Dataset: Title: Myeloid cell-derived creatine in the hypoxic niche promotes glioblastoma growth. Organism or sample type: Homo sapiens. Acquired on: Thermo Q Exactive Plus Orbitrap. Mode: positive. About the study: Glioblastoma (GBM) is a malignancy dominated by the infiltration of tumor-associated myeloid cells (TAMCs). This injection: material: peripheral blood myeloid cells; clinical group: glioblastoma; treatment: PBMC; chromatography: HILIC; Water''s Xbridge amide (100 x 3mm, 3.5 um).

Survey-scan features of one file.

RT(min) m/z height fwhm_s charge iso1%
7.96 270.8850 4.1e4 46 - -
7.96 117.1022 4.0e4 28 - -
7.96 164.1280 4.0e4 22 - -
7.96 409.1829 3.5e4 40 - -
7.96 123.0845 3.0e4 40 - -
7.96 442.3822 2.5e4 16 - -
7.96 157.1699 2.0e4 22 - -
7.96 318.9478 2.0e4 10 - -
7.96 454.6044 2.0e4 28 - -
8.00 113.1072 2.6e5 20 - -
8.00 170.1287 2.3e5 20 - -
8.00 246.2063 2.2e5 18 - -
8.00 262.2012 2.1e5 18 1 20
8.00 112.1120 1.7e5 24 - -
8.00 100.1120 1.4e5 86 - -
8.00 228.1958 1.2e5 137 - -
8.00 146.1711 8.1e4 24 - -
8.00 217.1045 8.1e4 22 - -
8.00 146.1703 7.0e4 30 - -
8.00 77.0709 6.9e4 24 - -
8.00 173.0783 4.9e4 8 - -
8.00 75.0917 4.0e4 24 - -
8.00 232.8073 3.0e4 68 - -
8.00 146.1730 3.0e4 24 - -
8.00 189.0522 3.0e4 16 - -
8.00 89.1072 2.9e4 12 - -
8.00 229.2273 2.6e4 8 - -
8.00 290.2326 2.4e4 16 - -
8.00 136.9143 1.9e4 30 - -
8.00 86.0712 1.7e4 20 - -
8.03 414.2148 1.9e5 12 - -
8.03 125.0709 1.8e5 30 - -
8.03 106.0862 1.1e5 20 - -
8.03 214.8360 6.1e4 38 - -
8.03 287.2440 5.1e4 42 - -
8.03 266.1516 4.0e4 14 - -
8.03 222.1122 3.6e4 12 - -
8.03 122.0712 3.2e4 147 - -
8.03 156.1018 2.6e4 66 - -
8.03 444.3315 2.5e4 56 - -
8.03 106.0393 2.3e4 14 - -
8.03 242.0469 2.3e4 34 - -
8.03 174.8958 1.9e4 14 - -
8.06 123.0551 4.1e5 8 - -
8.06 166.1073 3.1e5 10 - -
8.06 118.0814 2.4e5 8 - -
8.06 118.0896 2.0e5 10 - -
8.06 118.0919 1.5e5 12 - -
8.06 398.2407 9.0e4 10 - -
8.06 376.2584 7.7e4 14 - -
8.06 66.0339 7.4e4 117 - -
8.06 118.0783 6.2e4 8 - -
8.06 118.1004 5.1e4 12 - -
8.06 347.3349 4.6e4 8 - -
8.06 73.0760 4.5e4 26 - -
8.06 162.0760 3.7e4 28 - -
8.06 278.1961 3.7e4 10 - -
8.06 380.6719 3.5e4 60 - -
8.06 123.9407 3.2e4 52 - -
8.06 130.0974 3.0e4 14 - -
8.06 476.3060 2.9e4 32 - -
8.06 96.0444 2.7e4 46 - -
8.10 144.1019 2.4e5 10 - -
8.10 119.0834 1.3e5 10 - -
8.10 230.1862 7.9e4 8 - -
8.10 65.0193 7.8e4 60 - -
8.10 139.0865 5.8e4 44 - -
8.10 152.0817 5.5e4 18 - -
8.10 102.0913 5.0e4 20 - -
8.10 233.0784 5.0e4 26 - -
8.10 143.0815 4.5e4 102 - -
8.10 308.7907 4.1e4 12 - -
8.10 437.0424 3.9e4 24 - -
8.10 298.0966 3.6e4 52 - -
8.10 318.2999 3.6e4 18 - -
8.10 141.1022 3.2e4 20 - -
8.10 96.9277 3.2e4 50 - -
8.10 128.1069 3.1e4 18 - -
8.10 232.1906 3.0e4 8 - -
8.10 80.9868 2.4e4 26 - -
8.13 317.2545 3.9e5 6 - -
8.13 171.1491 3.8e5 179 1 12
8.13 165.0508 3.7e5 94 - -
8.13 160.9013 3.0e5 50 - -
8.13 124.0869 2.3e5 147 - -
8.13 130.0862 2.1e5 151 - -
8.13 176.8752 1.4e5 48 - -
8.13 256.1754 1.1e5 170 - -
8.13 212.1492 9.7e4 28 - -
8.13 208.1331 7.9e4 18 - -
8.13 246.7841 7.8e4 52 - -
8.13 139.0178 6.7e4 64 - -
8.13 128.9535 6.6e4 42 - -
8.13 154.8802 6.4e4 36 - -
8.13 192.1593 6.3e4 8 - -
8.13 155.1542 6.1e4 72 - -
8.13 152.8881 6.1e4 34 - -
8.13 122.9643 6.1e4 68 - -
8.13 118.0709 5.7e4 10 - -
8.13 148.1718 5.2e4 16 - -
